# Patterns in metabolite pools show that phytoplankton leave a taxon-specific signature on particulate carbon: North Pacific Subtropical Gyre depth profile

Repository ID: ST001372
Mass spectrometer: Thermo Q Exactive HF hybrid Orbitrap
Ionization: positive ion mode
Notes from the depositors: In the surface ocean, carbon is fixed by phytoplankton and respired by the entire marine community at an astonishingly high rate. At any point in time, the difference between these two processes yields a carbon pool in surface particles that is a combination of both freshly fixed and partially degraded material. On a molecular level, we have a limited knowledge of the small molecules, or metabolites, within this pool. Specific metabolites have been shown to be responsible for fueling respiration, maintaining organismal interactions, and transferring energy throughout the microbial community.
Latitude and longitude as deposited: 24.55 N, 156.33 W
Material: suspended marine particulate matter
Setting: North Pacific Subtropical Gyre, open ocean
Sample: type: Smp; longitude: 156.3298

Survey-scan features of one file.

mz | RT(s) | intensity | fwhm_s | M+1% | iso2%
102.536 | 45 | 1.8e6 | 5 | - | -
143.082 | 45 | 1.4e6 | 3 | - | -
166.084 | 45 | 1.4e6 | 3 | - | -
142.052 | 45 | 1.2e6 | 7 | - | -
270.965 | 45 | 7.3e5 | 6 | - | -
151.035 | 45 | 7.5e7 | 5 | 5 | 14
167.013 | 45 | 2.3e7 | 4 | 5 | -
128.020 | 45 | 1.3e7 | 4 | 2 | 14
152.036 | 45 | 9.6e6 | 5 | 8 | 5
146.118 | 45 | 9.3e6 | 2 | 6 | -
236.072 | 45 | 8.2e6 | 4 | - | -
139.018 | 45 | 7.5e6 | 5 | 4 | -
192.062 | 45 | 6.2e6 | 5 | 11 | 15
143.997 | 45 | 5.4e6 | 3 | - | -
169.046 | 45 | 3.0e6 | 3 | 11 | 10
146.030 | 45 | 2.3e6 | 3 | 15 | 13
208.040 | 45 | 2.2e6 | 3 | - | -
256.821 | 45 | 2.0e6 | 1 | - | -
129.020 | 45 | 1.7e6 | 4 | - | -
254.824 | 45 | 1.5e6 | 1 | - | -
196.865 | 45 | 1.4e6 | 5 | - | -
116.002 | 45 | 1.2e6 | 3 | - | -
177.064 | 45 | 1.1e6 | 2 | - | -
242.000 | 45 | 1.1e6 | 3 | 26 | 27
188.062 | 45 | 9.9e5 | 5 | - | -
250.051 | 45 | 9.1e5 | 4 | - | -
116.071 | 45 | 9.0e5 | 3 | - | -
183.945 | 45 | 7.9e5 | 4 | - | -
155.082 | 45 | 1.0e7 | 2 | - | -
160.037 | 45 | 4.1e6 | 2 | 6 | -
179.005 | 45 | 2.4e6 | 3 | - | -
135.003 | 46 | 2.2e6 | 1 | - | -
158.118 | 46 | 9.1e5 | 2 | - | -
123.041 | 46 | 4.1e7 | 9 | 4 | 15
117.103 | 46 | 7.0e6 | 3 | 5 | -
95.044 | 46 | 4.5e6 | 8 | - | -
94.546 | 46 | 3.6e6 | 8 | - | -
164.921 | 46 | 2.1e6 | 10 | - | -
94.046 | 46 | 2.5e7 | 8 | 1 | -
164.067 | 46 | 1.2e7 | 9 | 6 | 14
124.041 | 46 | 5.4e6 | 9 | 6 | -
94.547 | 46 | 2.3e6 | 8 | - | -
106.087 | 46 | 1.6e6 | 3 | - | -
115.087 | 46 | 1.4e6 | 4 | - | -
111.092 | 46 | 1.3e6 | 8 | - | -
99.092 | 46 | 1.3e6 | 4 | - | -
113.108 | 46 | 8.5e5 | 2 | - | -
254.987 | 47 | 1.6e6 | 6 | 21 | 55
100.076 | 47 | 8.7e5 | 4 | - | -
244.958 | 47 | 8.3e5 | 6 | 22 | 86
182.033 | 47 | 3.7e6 | 3 | 5 | 43
169.072 | 47 | 9.7e5 | 3 | - | -
151.144 | 47 | 1.1e8 | 2 | 7 | -
104.071 | 47 | 1.0e6 | 3 | - | -
97.077 | 47 | 9.7e5 | 6 | - | -
113.071 | 47 | 8.5e5 | 7 | - | -
112.051 | 48 | 7.3e6 | 2 | - | -
247.129 | 48 | 1.2e6 | 2 | - | -
133.099 | 48 | 2.5e6 | 2 | - | -
132.102 | 48 | 1.4e7 | 3 | 6 | -
141.007 | 48 | 2.4e6 | 7 | - | -
167.023 | 48 | 2.1e6 | 2 | - | -
269.126 | 48 | 1.9e6 | 1 | - | -
189.005 | 48 | 1.8e6 | 2 | - | -
135.066 | 48 | 1.6e6 | 1 | - | -
118.123 | 48 | 5.3e6 | 2 | 7 | -
182.033 | 48 | 3.6e6 | 4 | 11 | -
227.082 | 48 | 2.4e6 | 2 | - | -
159.017 | 48 | 2.1e6 | 7 | 10 | 41
129.053 | 48 | 1.3e6 | 4 | - | -
186.061 | 48 | 1.3e6 | 1 | - | -
229.043 | 48 | 1.3e6 | 2 | 18 | -
232.061 | 48 | 1.2e6 | 2 | - | -
397.020 | 48 | 1.2e6 | 2 | - | -
124.087 | 48 | 1.1e6 | 5 | - | -
204.066 | 48 | 1.0e6 | 2 | - | -
186.055 | 48 | 9.3e5 | 2 | - | -
202.033 | 48 | 8.5e5 | 2 | - | -
143.004 | 48 | 7.9e5 | 7 | - | -
353.056 | 49 | 4.3e6 | 2 | 10 | -
375.038 | 49 | 2.6e6 | 2 | 10 | -
348.071 | 49 | 1.3e6 | 2 | 9 | -
370.053 | 49 | 7.5e5 | 2 | - | -
141.066 | 50 | 9.4e5 | 3 | - | -
101.072 | 50 | 2.1e6 | 7 | - | -
103.087 | 50 | 7.8e5 | 5 | - | -
126.103 | 50 | 1.4e6 | 6 | 6 | -
138.055 | 51 | 1.4e7 | 4 | 7 | -
130.098 | 51 | 8.0e5 | 2 | - | -
180.073 | 51 | 2.1e6 | 11 | 11 | -
110.021 | 51 | 8.8e5 | 6 | - | -
98.072 | 51 | 8.6e5 | 5 | - | -
131.082 | 52 | 2.0e6 | 4 | - | -
171.149 | 53 | 9.6e5 | 668 | 9 | -
157.097 | 53 | 1.7e6 | 5 | 7 | -
152.071 | 53 | 9.1e5 | 3 | - | -
170.118 | 53 | 2.1e6 | 2 | 8 | -
214.090 | 54 | 7.5e7 | 17 | 11 | 4
95.050 | 54 | 6.8e6 | 4 | 6 | -
158.027 | 54 | 2.8e6 | 8 | - | -
141.001 | 54 | 1.8e6 | 7 | 6 | -
160.133 | 54 | 1.1e6 | 2 | 8 | -
171.085 | 54 | 6.2e6 | 2 | 5 | -
153.074 | 54 | 4.7e6 | 2 | 5 | -
166.087 | 54 | 3.4e6 | 2 | 9 | -
193.090 | 54 | 2.2e6 | 1 | 6 | -
112.051 | 54 | 1.5e6 | 1 | - | -
158.154 | 54 | 8.2e6 | 2 | 9 | -
132.102 | 54 | 5.4e6 | 2 | 6 | -
124.040 | 54 | 3.5e6 | 1 | 6 | -
124.041 | 55 | 1.7e6 | 2 | 12 | -
139.050 | 55 | 8.6e5 | 2 | - | -
136.062 | 55 | 1.4e7 | 2 | 4 | -
152.057 | 56 | 7.5e7 | 2 | 6 | -
173.079 | 56 | 3.1e7 | 2 | 6 | 1
231.084 | 56 | 1.7e6 | 3 | 8 | -
153.041 | 56 | 8.3e5 | 1 | - | -
174.039 | 56 | 9.2e6 | 2 | 4 | -
192.062 | 56 | 2.2e6 | 32 | - | -
124.042 | 56 | 2.1e6 | 5 | - | -
151.097 | 56 | 1.9e6 | 2 | 6 | -
182.033 | 56 | 1.6e6 | 21 | 6 | -
153.054 | 56 | 1.3e6 | 2 | - | -
196.021 | 56 | 1.2e6 | 2 | - | -
94.046 | 57 | 1.0e7 | 45 | - | -
233.100 | 57 | 6.0e6 | 2 | 8 | -
215.090 | 57 | 2.2e6 | 2 | - | -
94.546 | 57 | 1.4e6 | 45 | - | -
94.547 | 57 | 8.9e5 | 45 | - | -
95.044 | 57 | 1.7e6 | 45 | - | -
416.178 | 57 | 1.4e6 | 2 | 18 | -
414.163 | 58 | 9.2e5 | 2 | 18 | -
180.102 | 58 | 7.4e6 | 2 | 10 | -
182.081 | 59 | 7.8e6 | 2 | 9 | -
136.076 | 59 | 1.5e6 | 2 | 7 | -
165.055 | 59 | 1.2e6 | 2 | 10 | -
151.097 | 60 | 4.8e6 | 1 | - | -
175.097 | 60 | 1.1e6 | 1 | - | -
261.145 | 61 | 1.5e6 | 3 | 10 | -
121.040 | 62 | 1.3e6 | 2 | 6 | -
139.050 | 62 | 1.2e6 | 2 | - | -
231.084 | 63 | 1.5e6 | 3 | 8 | -
268.104 | 63 | 5.5e6 | 2 | 9 | -
136.062 | 63 | 1.1e6 | 3 | - | -
391.285 | 63 | 1.1e6 | 294 | 28 | -
217.105 | 64 | 2.1e8 | 2 | 9 | 1
195.123 | 64 | 3.4e7 | 2 | 9 | 1
240.181 | 64 | 1.3e7 | 2 | 10 | -
233.079 | 64 | 2.4e6 | 2 | 10 | 7
212.150 | 64 | 1.7e6 | 2 | 8 | -
129.563 | 64 | 8.8e5 | 2 | - | -
249.095 | 64 | 7.6e5 | 2 | - | -
164.067 | 64 | 4.9e6 | 46 | 11 | 13
137.046 | 64 | 2.7e6 | 2 | 5 | -
111.040 | 64 | 7.9e5 | 8 | - | -
124.042 | 65 | 1.7e6 | 4 | - | -
116.071 | 65 | 3.8e6 | 3 | 5 | -
157.084 | 65 | 1.6e6 | 3 | 7 | -
153.074 | 66 | 8.8e5 | 2 | - | -
164.057 | 66 | 1.6e6 | 2 | 6 | -
174.137 | 67 | 1.4e6 | 3 | 9 | -
166.086 | 68 | 1.1e7 | 3 | 10 | -
120.081 | 68 | 6.1e6 | 3 | 8 | -
195.123 | 69 | 1.5e7 | 1 | 9 | -
151.097 | 69 | 1.6e6 | 1 | - | -
136.062 | 69 | 9.0e5 | 1 | - | -
212.150 | 69 | 8.7e5 | 1 | - | -
124.042 | 70 | 1.6e6 | 5 | - | -
194.118 | 75 | 9.5e5 | 4 | - | -
245.100 | 76 | 1.2e6 | 3 | 9 | -
124.041 | 78 | 1.5e6 | 6 | - | -
261.131 | 78 | 3.8e6 | 3 | 10 | -
239.149 | 79 | 7.8e5 | 3 | 10 | -
100.076 | 79 | 1.0e6 | 7 | - | -
116.017 | 81 | 7.2e5 | 3 | - | -
124.042 | 82 | 1.4e6 | 5 | - | -
195.123 | 90 | 4.7e6 | 1 | 8 | -
136.062 | 90 | 1.1e6 | 1 | - | -
289.126 | 96 | 1.6e7 | 4 | 11 | 1
312.202 | 96 | 2.9e6 | 4 | 13 | -
267.144 | 96 | 2.5e6 | 4 | 11 | -
284.171 | 96 | 2.2e6 | 4 | 11 | -
114.092 | 97 | 4.3e6 | 7 | 6 | -
305.157 | 98 | 1.2e6 | 3 | 12 | -
194.068 | 98 | 7.6e5 | 2 | 7 | -
124.041 | 101 | 9.9e5 | 17 | - | -
95.050 | 108 | 2.6e6 | 3 | - | -
130.159 | 109 | 9.4e6 | 3 | 8 | -
149.024 | 111 | 1.0e6 | 10 | 8 | -
205.097 | 116 | 3.0e6 | 3 | 11 | -
188.071 | 116 | 2.1e6 | 3 | 11 | -
195.123 | 116 | 4.4e6 | 1 | - | -
95.050 | 116 | 3.4e6 | 9 | - | -
136.062 | 116 | 1.6e6 | 1 | - | -
127.039 | 116 | 1.4e6 | 1 | - | -
141.047 | 116 | 1.0e6 | 1 | - | -
95.050 | 120 | 2.7e6 | 4 | - | -
195.123 | 120 | 2.3e6 | 1 | 7 | -
127.039 | 120 | 8.0e5 | 1 | - | -
127.039 | 132 | 8.1e5 | 1 | - | -
148.106 | 142 | 2.1e7 | 3 | 1 | -
165.133 | 142 | 5.3e6 | 3 | 4 | -
149.109 | 142 | 2.2e6 | 3 | 4 | -
147.100 | 142 | 1.6e6 | 3 | - | -
195.123 | 143 | 2.0e6 | 1 | 9 | -
136.062 | 143 | 1.0e6 | 2 | - | -
127.039 | 143 | 9.5e5 | 1 | - | -
195.123 | 153 | 1.9e6 | 1 | - | -
136.062 | 153 | 1.4e6 | 1 | - | -
127.039 | 153 | 1.1e6 | 1 | - | -
141.047 | 153 | 8.8e5 | 1 | - | -
195.123 | 154 | 1.7e6 | 1 | - | -
136.062 | 154 | 1.3e6 | 1 | - | -
127.039 | 154 | 1.0e6 | 1 | - | -
141.047 | 154 | 8.5e5 | 1 | - | -
127.039 | 164 | 1.7e6 | 1 | - | -
195.123 | 164 | 1.5e6 | 1 | - | -
136.062 | 164 | 1.5e6 | 1 | - | -
141.047 | 164 | 1.1e6 | 1 | 6 | -
117.066 | 177 | 1.1e6 | 175 | - | -
271.115 | 178 | 1.9e6 | 4 | 12 | -
249.134 | 178 | 1.1e6 | 4 | 12 | -
294.191 | 178 | 9.6e5 | 4 | 14 | -
266.160 | 178 | 8.8e5 | 4 | 13 | -
95.050 | 179 | 3.4e6 | 81 | - | -
103.087 | 180 | 1.4e6 | 171 | - | -
114.067 | 180 | 7.7e5 | 179 | 5 | -
163.133 | 180 | 2.6e6 | 11 | 8 | -
185.115 | 181 | 1.4e6 | 5 | 8 | 3
119.082 | 185 | 1.1e6 | 170 | - | -
131.082 | 189 | 3.9e6 | 165 | - | -
147.077 | 189 | 8.8e5 | 126 | - | -
113.071 | 189 | 7.7e5 | 180 | - | -
99.056 | 192 | 1.4e6 | 194 | - | -
129.066 | 192 | 1.3e6 | 170 | 5 | -
142.098 | 192 | 9.4e5 | 165 | - | -
154.990 | 195 | 1.1e7 | 4 | 4 | 6
113.964 | 195 | 4.6e6 | 3 | 2 | 6
172.957 | 195 | 2.2e6 | 2 | 3 | 29
131.974 | 195 | 1.5e6 | 4 | - | -
141.959 | 195 | 8.6e5 | 4 | - | -
110.020 | 196 | 1.0e7 | 4 | - | -
182.985 | 196 | 7.9e6 | 4 | 5 | 6
98.513 | 196 | 2.3e6 | 3 | - | -
111.021 | 196 | 1.2e6 | 4 | - | -
110.522 | 196 | 9.4e5 | 4 | - | -
159.969 | 196 | 7.9e5 | 4 | - | -
98.072 | 197 | 1.6e6 | 188 | - | -
136.062 | 198 | 1.3e6 | 1 | - | -
127.039 | 198 | 1.1e6 | 1 | - | -
141.047 | 198 | 9.1e5 | 1 | - | -
101.071 | 198 | 3.6e6 | 200 | - | -
136.062 | 202 | 1.7e6 | 1 | - | -
141.047 | 202 | 1.1e6 | 1 | 9 | -
213.983 | 202 | 8.8e5 | 3 | - | -
111.021 | 203 | 1.1e6 | 1 | - | -
126.103 | 203 | 2.6e6 | 183 | - | -
111.092 | 203 | 1.9e6 | 192 | - | -
95.050 | 204 | 2.6e6 | 3 | - | -
136.062 | 204 | 1.2e6 | 2 | - | -
228.069 | 204 | 1.0e6 | 184 | - | -
140.082 | 205 | 1.1e6 | 199 | - | -
95.050 | 206 | 2.4e6 | 1 | - | -
154.990 | 207 | 1.6e7 | 3 | 4 | 6
110.020 | 207 | 1.4e7 | 3 | - | -
182.985 | 207 | 8.8e6 | 3 | 4 | 6
151.035 | 207 | 5.7e6 | 3 | 4 | 13
123.041 | 207 | 5.2e6 | 3 | 3 | 15
113.964 | 207 | 4.5e6 | 3 | 2 | 6
172.957 | 207 | 3.9e6 | 2 | 3 | 30
98.513 | 207 | 2.3e6 | 4 | - | -
213.983 | 207 | 1.8e6 | 2 | 5 | 31
111.021 | 207 | 1.7e6 | 2 | - | -
131.974 | 207 | 1.4e6 | 3 | - | -
110.522 | 207 | 1.2e6 | 4 | - | -
141.051 | 207 | 1.1e6 | 3 | 12 | 14
152.995 | 207 | 9.7e5 | 3 | - | -
109.023 | 207 | 8.7e5 | 3 | - | -
196.017 | 207 | 8.2e5 | 3 | 6 | -
141.959 | 207 | 8.2e5 | 3 | - | -
139.988 | 207 | 7.2e5 | 3 | - | -
95.050 | 209 | 2.0e6 | 3 | - | -
124.087 | 210 | 1.7e6 | 181 | - | -
95.050 | 211 | 2.8e6 | 2 | - | -
136.062 | 212 | 1.2e6 | 1 | - | -
127.039 | 212 | 1.2e6 | 1 | - | -
141.047 | 212 | 8.9e5 | 1 | - | -
95.050 | 213 | 1.9e6 | 4 | - | -
95.050 | 217 | 1.7e6 | 3 | - | -
97.077 | 217 | 7.2e5 | 191 | - | -
95.050 | 221 | 1.7e6 | 5 | - | -
128.118 | 224 | 1.1e6 | 179 | - | -
136.062 | 225 | 8.8e5 | 4 | - | -
217.107 | 225 | 8.1e5 | 4 | 10 | -
95.050 | 228 | 1.5e6 | 51 | - | -
151.035 | 232 | 4.1e6 | 13 | 4 | 14
172.957 | 232 | 2.2e6 | 2 | 4 | 31
213.983 | 232 | 1.3e6 | 2 | - | -
111.021 | 232 | 1.3e6 | 3 | - | -
136.062 | 235 | 8.3e5 | 3 | - | -
182.985 | 238 | 7.0e6 | 2 | 5 | 5
111.021 | 238 | 1.1e6 | 3 | - | -
192.062 | 238 | 7.2e5 | 2 | - | -
199.988 | 240 | 1.1e6 | 41 | - | -
320.171 | 240 | 8.3e5 | 3 | 15 | -
199.988 | 247 | 1.1e6 | 3 | - | -
199.988 | 250 | 1.1e6 | 4 | - | -
94.046 | 250 | 4.8e6 | 5 | - | -
111.021 | 250 | 2.0e6 | 4 | - | -
112.018 | 250 | 7.8e5 | 4 | - | -
95.044 | 251 | 7.3e5 | 5 | - | -
151.035 | 251 | 3.3e6 | 3 | 5 | 12
164.067 | 251 | 2.7e6 | 5 | 6 | 14
113.964 | 251 | 2.7e6 | 3 | 2 | 6
172.957 | 251 | 2.4e6 | 2 | - | -
213.983 | 251 | 1.9e6 | 2 | - | -
156.991 | 251 | 1.1e6 | 3 | - | -
139.988 | 251 | 7.6e5 | 2 | - | -
174.954 | 251 | 7.5e5 | 2 | - | -
199.988 | 253 | 1.2e6 | 4 | - | -
383.154 | 254 | 2.6e6 | 2 | 10 | 3
460.276 | 255 | 1.3e6 | 3 | 19 | 4
136.062 | 256 | 1.0e6 | 2 | - | -
199.988 | 258 | 1.2e6 | 2 | - | -
156.991 | 265 | 7.2e5 | 5 | - | -
136.062 | 266 | 8.3e5 | 2 | - | -
199.988 | 267 | 1.3e6 | 5 | - | -
156.991 | 268 | 9.8e5 | 4 | - | -
199.988 | 270 | 1.3e6 | 2 | - | -
136.062 | 271 | 8.1e5 | 3 | - | -
338.181 | 275 | 6.0e6 | 3 | 15 | 1
343.137 | 275 | 5.8e6 | 3 | 15 | 1
366.213 | 275 | 2.0e6 | 3 | 18 | 1
321.155 | 275 | 1.3e6 | 3 | 15 | -
111.040 | 275 | 9.0e5 | 3 | - | -
199.988 | 277 | 1.4e6 | 7 | - | -
110.020 | 277 | 2.7e7 | 5 | - | -
154.990 | 277 | 2.1e7 | 5 | 4 | 5
182.985 | 277 | 8.0e6 | 2 | 5 | 4
110.522 | 277 | 2.2e6 | 5 | - | -
111.021 | 277 | 2.0e6 | 2 | - | -
109.023 | 277 | 1.6e6 | 5 | - | -
98.513 | 277 | 1.6e6 | 5 | - | -
196.048 | 277 | 1.5e6 | 8 | 15 | -
152.995 | 277 | 1.3e6 | 3 | - | -
169.977 | 277 | 1.1e6 | 144 | 4 | -
95.050 | 278 | 1.2e6 | 3 | - | -
199.988 | 280 | 1.4e6 | 3 | - | -
156.991 | 282 | 8.2e5 | 5 | - | -
136.062 | 283 | 7.8e5 | 1 | - | -
199.988 | 286 | 1.4e6 | 14 | - | -
156.991 | 286 | 8.3e5 | 1 | - | -
95.050 | 289 | 7.9e5 | 3 | - | -
156.991 | 289 | 7.2e5 | 4 | - | -
95.050 | 290 | 9.0e5 | 2 | - | -
95.050 | 292 | 7.8e5 | 2 | - | -
156.991 | 294 | 8.3e5 | 8 | - | -
181.102 | 296 | 3.5e6 | 5 | 10 | -
171.568 | 296 | 7.5e5 | 4 | 14 | -
199.988 | 297 | 1.5e6 | 3 | - | -
224.012 | 297 | 9.6e5 | 3 | 6 | 13
151.092 | 297 | 7.6e5 | 3 | 8 | -
135.097 | 297 | 1.9e6 | 5 | 14 | 1
100.076 | 297 | 9.8e5 | 1 | - | -
95.050 | 297 | 8.4e5 | 6 | - | -
141.047 | 297 | 7.4e5 | 1 | - | -
136.062 | 298 | 1.2e6 | 1 | - | -
127.039 | 298 | 7.9e5 | 1 | - | -
136.062 | 300 | 9.0e5 | 1 | - | -
95.050 | 302 | 7.3e5 | 6 | - | -
156.991 | 306 | 8.5e5 | 7 | - | -
136.062 | 307 | 7.5e5 | 1 | - | -
111.021 | 310 | 1.8e6 | 9 | - | -
156.991 | 310 | 1.1e6 | 4 | - | -
112.018 | 310 | 7.8e5 | 9 | - | -
136.062 | 315 | 9.1e5 | 1 | - | -
156.991 | 319 | 7.3e5 | 4 | - | -
199.988 | 320 | 1.8e6 | 27 | - | -
156.991 | 324 | 7.9e5 | 5 | - | -
95.050 | 325 | 7.7e5 | 7 | - | -
111.021 | 325 | 1.9e6 | 18 | - | -
131.534 | 325 | 1.1e6 | 23 | - | -
199.988 | 327 | 1.7e6 | 2 | 5 | -
156.991 | 328 | 9.6e5 | 3 | 4 | -
156.991 | 329 | 9.2e5 | 4 | - | -
224.012 | 329 | 7.9e5 | 12 | 7 | 17
95.050 | 329 | 7.3e5 | 3 | - | -
136.062 | 331 | 7.8e5 | 1 | - | -
196.017 | 339 | 2.4e6 | 37 | 6 | 5
213.983 | 339 | 1.2e6 | 5 | 6 | 30
156.991 | 339 | 9.8e5 | 4 | - | -
136.062 | 348 | 8.5e5 | 1 | - | -
191.070 | 357 | 1.0e6 | 4 | 11 | -
200.147 | 364 | 7.9e5 | 53 | - | -
283.718 | 377 | 1.1e6 | 2 | 32 | -
566.428 | 377 | 8.3e5 | 2 | 33 | 6
586.308 | 392 | 1.3e6 | 3 | 27 | 5
136.062 | 398 | 1.2e6 | 2 | - | -
141.047 | 398 | 7.4e5 | 2 | 6 | -
340.260 | 401 | 1.8e6 | 2 | 38 | -
